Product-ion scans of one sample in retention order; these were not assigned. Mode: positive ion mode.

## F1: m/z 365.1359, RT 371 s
<pre>
365.1367[100%]
123.1159[7%]
144.8251[5%]
319.7109[5%]
169.1937[5%]
196.0864[4%]
215.0233[4%]
241.1195[4%]
98.9752[3%]
151.0995[3%]
231.1256[3%]
350.2870[3%]
363.1734[3%]
</pre>

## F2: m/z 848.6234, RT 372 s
<pre>
117.0923[100%]
233.1684[60%]
367.9609[60%]
118.0913[45%]
175.1302[44%]
815.0972[40%]
846.0020[38%]
98.9851[36%]
621.4200[36%]
434.3403[35%]
469.7078[33%]
765.1981[29%]
846.0580[29%]
258.1363[28%]
516.7694[28%]
559.2785[27%]
605.4472[27%]
811.2350[27%]
231.0993[26%]
713.1443[26%]
810.9401[26%]
237.0214[24%]
809.0127[24%]
312.9687[23%]
411.1883[23%]
803.9856[23%]
845.0184[23%]
389.2435[22%]
441.2292[22%]
807.0004[22%]
309.1755[21%]
413.2587[21%]
470.1565[21%]
582.4363[21%]
674.2947[21%]
692.0216[21%]
</pre>

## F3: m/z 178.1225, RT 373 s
<pre>
178.1228[100%]
119.0465[19%]
</pre>

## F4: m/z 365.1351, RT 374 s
<pre>
365.1351[100%]
80.9528[10%]
363.2132[10%]
363.1300[9%]
203.9943[8%]
171.1453[7%]
189.0002[7%]
235.1140[6%]
288.2498[6%]
162.9898[6%]
318.2385[6%]
363.1787[6%]
110.0722[6%]
342.2357[5%]
202.0435[5%]
350.3018[5%]
</pre>

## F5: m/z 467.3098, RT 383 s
<pre>
467.3140[100%]
227.2023[13%]
215.1466[12%]
219.9778[11%]
385.3246[9%]
123.1144[7%]
308.1855[6%]
331.8390[6%]
207.1310[6%]
362.2768[6%]
413.0756[6%]
433.2731[6%]
447.0608[6%]
175.1304[6%]
408.2526[6%]
208.1689[5%]
458.7928[5%]
125.0322[5%]
445.6654[5%]
393.8573[5%]
431.2949[4%]
431.1598[4%]
</pre>

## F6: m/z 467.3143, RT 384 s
<pre>
467.3094[100%]
176.1387[10%]
161.0141[8%]
257.0439[7%]
464.3182[7%]
465.4930[7%]
448.1609[6%]
191.1717[6%]
251.1884[6%]
464.8001[5%]
227.2009[5%]
454.3461[5%]
465.2288[5%]
361.7839[5%]
101.0965[4%]
226.0465[4%]
463.8526[4%]
140.9416[4%]
270.1397[4%]
446.3329[4%]
465.1650[4%]
465.3152[3%]
</pre>

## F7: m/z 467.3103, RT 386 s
<pre>
467.3058[100%]
244.9859[11%]
364.9632[10%]
159.0126[10%]
397.0202[10%]
339.2450[9%]
464.3930[9%]
375.1819[9%]
403.2954[8%]
429.2787[8%]
117.0886[7%]
115.9590[6%]
242.2798[6%]
273.0604[6%]
81.0296[6%]
252.9794[6%]
309.1668[6%]
313.1570[6%]
334.1402[6%]
99.0788[5%]
</pre>

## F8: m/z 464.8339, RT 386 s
<pre>
117.0895[100%]
404.2933[66%]
447.3128[62%]
395.2946[54%]
313.0837[46%]
425.1544[45%]
335.8405[41%]
141.9581[39%]
147.1171[38%]
462.9720[38%]
349.8458[36%]
447.2418[34%]
407.2076[32%]
462.4254[32%]
330.2017[30%]
420.0626[30%]
227.1944[29%]
</pre>

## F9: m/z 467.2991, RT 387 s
<pre>
117.0911[100%]
157.1073[85%]
371.1063[71%]
456.8112[68%]
465.2784[68%]
119.0843[63%]
373.2546[63%]
464.4514[59%]
233.1762[56%]
281.0172[56%]
291.1960[54%]
447.2185[54%]
407.3095[51%]
224.9994[49%]
429.6755[46%]
199.9813[44%]
175.1309[39%]
278.2125[39%]
347.1884[39%]
463.4459[39%]
</pre>

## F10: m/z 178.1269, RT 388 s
<pre>
119.0498[100%]
162.0990[22%]
159.0093[19%]
91.0544[16%]
124.0898[14%]
</pre>

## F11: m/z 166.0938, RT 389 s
<pre>
166.0969[100%]
124.0858[46%]
125.0694[13%]
97.0614[12%]
120.9817[8%]
84.9594[7%]
</pre>

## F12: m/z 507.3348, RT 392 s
<pre>
507.3297[100%]
177.1052[10%]
375.1947[9%]
173.1481[8%]
306.0134[8%]
118.0950[8%]
321.2349[7%]
497.7604[7%]
136.9183[7%]
505.3373[6%]
178.1096[6%]
329.1470[6%]
407.2044[6%]
382.2495[5%]
372.1724[5%]
447.2042[4%]
281.1157[4%]
482.1884[4%]
</pre>

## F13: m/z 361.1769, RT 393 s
<pre>
361.1794[100%]
341.2477[17%]
228.0197[10%]
359.2485[9%]
323.2194[9%]
109.0996[8%]
173.0676[8%]
344.2821[8%]
137.0083[7%]
251.2264[6%]
283.9861[6%]
77.0072[6%]
149.0214[6%]
336.7814[6%]
255.2370[6%]
80.9450[5%]
234.9964[4%]
265.2498[4%]
327.2573[4%]
183.1669[4%]
359.2169[4%]
</pre>

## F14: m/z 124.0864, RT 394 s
<pre>
124.0860[100%]
106.0716[3%]
</pre>

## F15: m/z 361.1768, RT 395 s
<pre>
341.2536[100%]
77.0053[88%]
359.2631[76%]
95.0888[59%]
251.2496[59%]
119.0819[55%]
85.1036[53%]
327.2742[52%]
149.0910[48%]
325.9535[48%]
339.0758[48%]
141.0539[45%]
336.1557[41%]
199.0715[40%]
299.2592[38%]
123.0128[33%]
134.0292[33%]
336.9234[31%]
</pre>

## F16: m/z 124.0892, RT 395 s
<pre>
124.0868[100%]
83.0633[3%]
84.0476[3%]
97.0296[2%]
</pre>

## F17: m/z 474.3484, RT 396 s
<pre>
117.0910[100%]
175.1320[48%]
419.2376[26%]
233.1738[21%]
307.1066[16%]
252.0515[14%]
363.1741[14%]
115.0740[9%]
377.0026[8%]
176.1427[8%]
432.2635[8%]
457.3919[8%]
471.3134[8%]
275.1522[7%]
226.1259[7%]
99.0808[7%]
291.2112[6%]
349.2541[6%]
412.2701[6%]
251.0490[6%]
387.2189[6%]
391.8821[6%]
445.8464[6%]
472.2157[6%]
155.0182[6%]
239.1111[6%]
287.0164[6%]
309.2299[6%]
471.1158[6%]
166.9471[5%]
465.3478[5%]
383.1834[4%]
420.2317[4%]
377.0434[4%]
413.7931[4%]
461.2704[4%]
</pre>

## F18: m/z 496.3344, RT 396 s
<pre>
496.3313[100%]
324.3236[12%]
186.1123[10%]
101.0791[10%]
155.0639[8%]
494.5539[8%]
478.3918[8%]
264.9301[7%]
477.3083[7%]
494.5864[7%]
493.4409[7%]
134.9579[6%]
240.9436[6%]
271.1541[6%]
293.8627[6%]
369.2763[6%]
439.2261[6%]
476.3005[6%]
261.2183[5%]
117.0923[4%]
163.0123[4%]
235.0480[4%]
487.3224[4%]
</pre>

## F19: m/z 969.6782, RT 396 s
<pre>
969.6708[100%]
367.2594[7%]
81.0676[5%]
666.5792[4%]
562.5100[4%]
695.1320[4%]
954.4852[4%]
965.7232[4%]
967.5148[4%]
965.4966[3%]
554.4109[3%]
792.6949[3%]
802.3870[3%]
883.5116[3%]
966.9995[3%]
216.0601[3%]
573.0223[3%]
723.0325[3%]
225.1674[3%]
365.9759[3%]
471.4271[3%]
264.1525[3%]
375.7415[3%]
370.2440[2%]
431.2656[2%]
737.4294[2%]
759.0263[2%]
950.9896[2%]
364.8970[2%]
755.6011[2%]
830.4158[2%]
931.0427[2%]
</pre>

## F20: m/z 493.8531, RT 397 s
<pre>
117.0891[100%]
175.1313[81%]
186.1338[79%]
135.1007[67%]
302.9495[62%]
375.1799[62%]
265.1132[60%]
367.2765[58%]
159.1173[56%]
89.0623[52%]
307.0122[52%]
307.1187[52%]
269.0412[48%]
81.0711[46%]
251.0473[46%]
285.1188[46%]
186.9555[44%]
389.2541[44%]
475.0848[40%]
195.0148[38%]
412.1334[35%]
419.2437[33%]
240.9009[31%]
350.9413[31%]
363.1731[31%]
</pre>

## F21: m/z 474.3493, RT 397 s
<pre>
117.0907[100%]
175.1337[72%]
233.1698[24%]
251.0433[23%]
419.2348[22%]
307.1042[21%]
367.9230[15%]
99.0818[14%]
385.8311[11%]
109.0920[10%]
146.1056[10%]
308.1038[10%]
245.0824[9%]
361.1359[9%]
394.7838[9%]
85.1003[9%]
132.9441[9%]
176.1287[9%]
101.0755[9%]
115.0663[9%]
363.1924[9%]
174.1131[9%]
425.2926[9%]
291.2170[8%]
339.1665[8%]
133.0889[8%]
417.2447[8%]
244.8676[8%]
249.0709[8%]
349.2547[8%]
393.2097[8%]
414.3125[7%]
433.1783[7%]
283.2669[7%]
373.2249[7%]
100.0833[7%]
</pre>

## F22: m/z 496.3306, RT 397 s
<pre>
496.3321[100%]
117.0903[11%]
493.8179[8%]
153.0030[7%]
242.2848[7%]
234.0306[7%]
233.1063[6%]
81.0298[6%]
422.6629[6%]
478.1817[6%]
172.0531[6%]
415.2340[6%]
188.8619[6%]
220.1157[5%]
486.3317[5%]
307.1417[5%]
493.3162[5%]
180.9006[5%]
311.0543[5%]
369.2797[5%]
313.2033[5%]
391.2571[4%]
335.1707[4%]
457.3383[4%]
435.2824[4%]
494.5414[4%]
</pre>

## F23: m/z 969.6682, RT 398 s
<pre>
969.6752[100%]
965.7341[8%]
946.8101[3%]
952.5442[3%]
960.4760[3%]
907.0870[2%]
966.7318[2%]
175.1542[2%]
926.9396[2%]
907.8846[2%]
934.5236[2%]
409.8330[2%]
271.1145[2%]
952.7399[2%]
965.4984[2%]
362.2294[2%]
441.0291[2%]
716.7838[2%]
353.0037[2%]
398.2161[2%]
895.8226[2%]
967.8401[2%]
115.0763[2%]
164.9325[2%]
193.1216[1%]
282.0418[1%]
967.7191[1%]
304.9916[1%]
434.7433[1%]
715.7897[1%]
966.5986[1%]
967.8983[1%]
370.8255[1%]
834.9785[1%]
631.3262[1%]
717.0131[1%]
</pre>

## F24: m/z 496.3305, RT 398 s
<pre>
496.3314[100%]
474.7777[7%]
435.0285[5%]
481.3747[5%]
401.6955[5%]
448.2853[5%]
325.1479[5%]
437.1759[5%]
117.0933[5%]
371.2409[5%]
242.2788[5%]
478.2573[4%]
175.1303[4%]
194.9769[4%]
493.8173[4%]
186.1828[4%]
195.0994[4%]
410.1504[4%]
212.8800[3%]
291.2135[3%]
303.1370[3%]
244.1642[3%]
214.2320[3%]
377.9957[3%]
235.8902[3%]
456.2423[3%]
494.5424[3%]
</pre>

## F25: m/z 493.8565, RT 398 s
<pre>
186.1247[100%]
117.0910[92%]
233.1740[84%]
242.2841[69%]
291.2224[67%]
368.1268[64%]
175.1306[62%]
475.9625[56%]
336.1188[52%]
243.2801[42%]
363.1905[42%]
492.2969[41%]
151.9787[39%]
454.1152[36%]
357.8710[34%]
371.2305[34%]
475.2982[33%]
243.7210[31%]
351.1335[28%]
370.9673[28%]
436.2736[28%]
350.1310[27%]
247.0295[25%]
435.2522[25%]
</pre>

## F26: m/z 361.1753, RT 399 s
<pre>
359.2586[100%]
327.2722[79%]
341.2557[74%]
122.1067[62%]
169.0808[57%]
187.0698[49%]
117.9279[45%]
77.0014[42%]
335.2823[42%]
342.2643[42%]
149.0177[38%]
301.2194[37%]
211.2101[34%]
328.2776[30%]
269.2452[28%]
134.0298[26%]
299.2653[25%]
133.0306[24%]
</pre>

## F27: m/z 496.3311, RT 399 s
<pre>
496.3297[100%]
186.1266[12%]
234.1833[9%]
117.0886[7%]
191.0027[6%]
220.0888[6%]
413.0630[6%]
146.1250[5%]
377.1827[5%]
396.8120[5%]
309.1602[4%]
458.3159[4%]
229.0099[4%]
151.1119[4%]
172.0667[4%]
250.0775[4%]
313.2028[4%]
175.1373[4%]
244.1728[3%]
379.1991[3%]
441.2051[3%]
395.2308[3%]
494.4989[3%]
385.1503[3%]
</pre>

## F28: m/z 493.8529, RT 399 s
<pre>
363.1832[100%]
233.1740[90%]
200.0397[82%]
419.2633[75%]
404.1175[59%]
479.1576[57%]
369.2559[55%]
361.7565[47%]
447.2921[47%]
175.1389[45%]
407.3336[45%]
475.3006[45%]
215.1490[43%]
235.0787[43%]
375.1899[41%]
455.2209[41%]
291.2081[39%]
419.2131[39%]
173.1179[37%]
176.9987[37%]
375.2896[37%]
488.9286[37%]
492.2505[33%]
</pre>

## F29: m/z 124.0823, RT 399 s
<pre>
83.0592[100%]
</pre>

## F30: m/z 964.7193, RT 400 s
<pre>
913.3074[100%]
505.3044[97%]
369.1987[89%]
962.0862[89%]
351.0096[76%]
170.0957[68%]
165.0903[62%]
175.1310[62%]
620.9413[59%]
822.4331[59%]
684.0389[57%]
418.2430[54%]
630.3143[49%]
695.3978[49%]
817.8931[46%]
947.6805[46%]
407.2943[43%]
581.0494[43%]
</pre>

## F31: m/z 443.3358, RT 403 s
<pre>
443.3352[100%]
77.0054[15%]
226.9535[13%]
308.2792[13%]
440.7304[11%]
316.8767[11%]
259.0126[10%]
146.9090[10%]
113.1328[9%]
117.0859[8%]
357.2131[8%]
244.0871[7%]
388.1619[7%]
415.2900[7%]
369.7896[6%]
177.1574[6%]
440.8553[5%]
</pre>

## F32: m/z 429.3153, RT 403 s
<pre>
177.1044[100%]
223.1663[85%]
152.0222[66%]
411.3192[66%]
185.9743[62%]
211.0783[62%]
89.0598[60%]
230.0899[55%]
324.3221[55%]
332.1452[49%]
371.1595[45%]
383.2930[45%]
313.1533[43%]
</pre>

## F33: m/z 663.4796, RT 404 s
<pre>
518.9968[100%]
653.4186[59%]
321.2383[57%]
335.2289[57%]
316.1966[53%]
586.3787[53%]
562.0795[51%]
344.9661[49%]
341.0424[45%]
206.8949[43%]
222.9132[43%]
643.4711[43%]
661.4766[43%]
625.6416[41%]
243.2848[39%]
608.3419[39%]
519.2835[37%]
578.0617[37%]
580.9645[37%]
594.4806[37%]
616.2822[37%]
441.2674[35%]
329.1848[33%]
461.2743[33%]
496.2801[33%]
</pre>

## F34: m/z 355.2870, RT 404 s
<pre>
331.3050[100%]
313.2922[57%]
332.3075[35%]
280.1571[20%]
132.0917[18%]
103.0623[17%]
75.0288[16%]
95.0142[16%]
83.0856[15%]
89.0428[15%]
77.0034[14%]
117.0722[13%]
147.0825[13%]
322.8271[13%]
295.2789[12%]
281.2494[12%]
342.0938[11%]
240.7958[11%]
313.1408[11%]
329.2772[10%]
101.0436[10%]
331.2676[10%]
352.2616[9%]
131.0878[9%]
349.3086[9%]
278.1417[8%]
316.2859[8%]
</pre>

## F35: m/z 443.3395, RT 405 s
<pre>
443.3365[100%]
441.3170[8%]
124.0856[7%]
325.6910[5%]
172.1191[5%]
212.9544[5%]
213.0699[5%]
340.0883[5%]
387.1089[4%]
155.0634[4%]
172.0910[4%]
175.1219[4%]
171.0426[4%]
323.2209[4%]
295.1850[4%]
363.3227[4%]
350.9644[3%]
400.1606[3%]
336.3272[3%]
</pre>

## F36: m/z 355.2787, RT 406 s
<pre>
355.2826[100%]
331.3062[29%]
145.1027[18%]
332.3045[18%]
313.2869[16%]
117.0719[16%]
131.0872[12%]
88.0183[8%]
75.0284[7%]
314.2962[7%]
93.0366[7%]
315.2877[7%]
109.0319[6%]
275.2406[6%]
113.1318[6%]
95.0170[6%]
331.2641[6%]
328.1577[6%]
285.2536[5%]
330.8904[5%]
350.3132[5%]
145.0633[5%]
352.0840[5%]
141.1053[5%]
147.0799[5%]
107.0534[4%]
161.1165[4%]
</pre>

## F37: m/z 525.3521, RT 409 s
<pre>
525.3497[100%]
509.4028[33%]
133.0854[16%]
510.4088[13%]
215.1410[9%]
186.1288[8%]
166.0903[7%]
139.1016[7%]
174.1004[7%]
89.0611[6%]
218.9168[6%]
157.1041[6%]
332.2184[6%]
306.3201[6%]
516.2959[6%]
273.1338[5%]
242.2900[5%]
244.1645[5%]
355.1910[5%]
389.2454[5%]
87.0465[5%]
117.0888[5%]
285.2030[5%]
99.0782[4%]
507.4149[4%]
523.2867[4%]
264.2679[4%]
280.0570[4%]
497.6573[4%]
178.1142[4%]
228.9653[4%]
353.2492[4%]
439.0618[4%]
487.2749[4%]
85.1006[4%]
175.1268[3%]
</pre>

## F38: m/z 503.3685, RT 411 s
<pre>
117.0899[100%]
175.1337[45%]
233.1736[26%]
146.1073[12%]
262.1989[8%]
501.3317[7%]
375.1535[7%]
155.0670[7%]
251.9689[7%]
126.0676[7%]
87.0424[6%]
119.0267[6%]
208.9340[6%]
421.3230[6%]
360.2350[5%]
359.1555[5%]
145.0263[5%]
164.9254[5%]
306.2746[5%]
476.8856[5%]
396.0174[5%]
175.1063[4%]
291.9322[4%]
402.2954[4%]
174.8124[4%]
291.2169[4%]
459.2270[4%]
500.3062[4%]
436.2247[4%]
452.1988[4%]
80.9486[4%]
347.1093[4%]
379.1696[4%]
173.9844[4%]
290.9160[4%]
174.9098[3%]
</pre>

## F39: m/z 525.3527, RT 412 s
<pre>
525.3528[100%]
117.0908[10%]
175.1269[5%]
507.4253[5%]
509.3962[5%]
416.1481[4%]
111.1127[4%]
250.0577[4%]
332.2266[4%]
488.3788[4%]
177.1085[3%]
389.2602[3%]
127.1452[3%]
209.1368[3%]
384.1412[3%]
196.9483[3%]
266.9940[3%]
425.2476[3%]
523.3808[3%]
233.1690[3%]
465.3797[3%]
178.1166[3%]
227.1842[3%]
243.2876[3%]
327.1623[3%]
523.3373[3%]
195.9348[3%]
270.2755[3%]
523.5878[3%]
255.1554[2%]
347.1855[2%]
504.3469[2%]
327.2008[2%]
</pre>

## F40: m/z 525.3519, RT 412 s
<pre>
525.3527[100%]
509.3907[6%]
233.1762[5%]
175.1335[5%]
242.2847[5%]
310.1951[5%]
117.0890[5%]
327.2039[4%]
510.4165[4%]
283.1720[4%]
142.0273[3%]
244.1657[3%]
440.9063[3%]
99.0755[3%]
134.0910[3%]
248.0138[3%]
386.2599[3%]
150.9734[3%]
514.3587[3%]
177.1132[2%]
186.1228[2%]
127.1062[2%]
133.0842[2%]
313.1873[2%]
315.2864[2%]
251.1871[2%]
250.9320[2%]
201.0159[2%]
221.1342[2%]
271.2073[2%]
440.0072[2%]
82.0379[2%]
</pre>

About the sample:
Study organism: Homo sapiens
Acquired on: maXis
Study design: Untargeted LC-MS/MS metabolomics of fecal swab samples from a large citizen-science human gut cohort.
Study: AmericanGut3K dataset
Keywords: Fecal
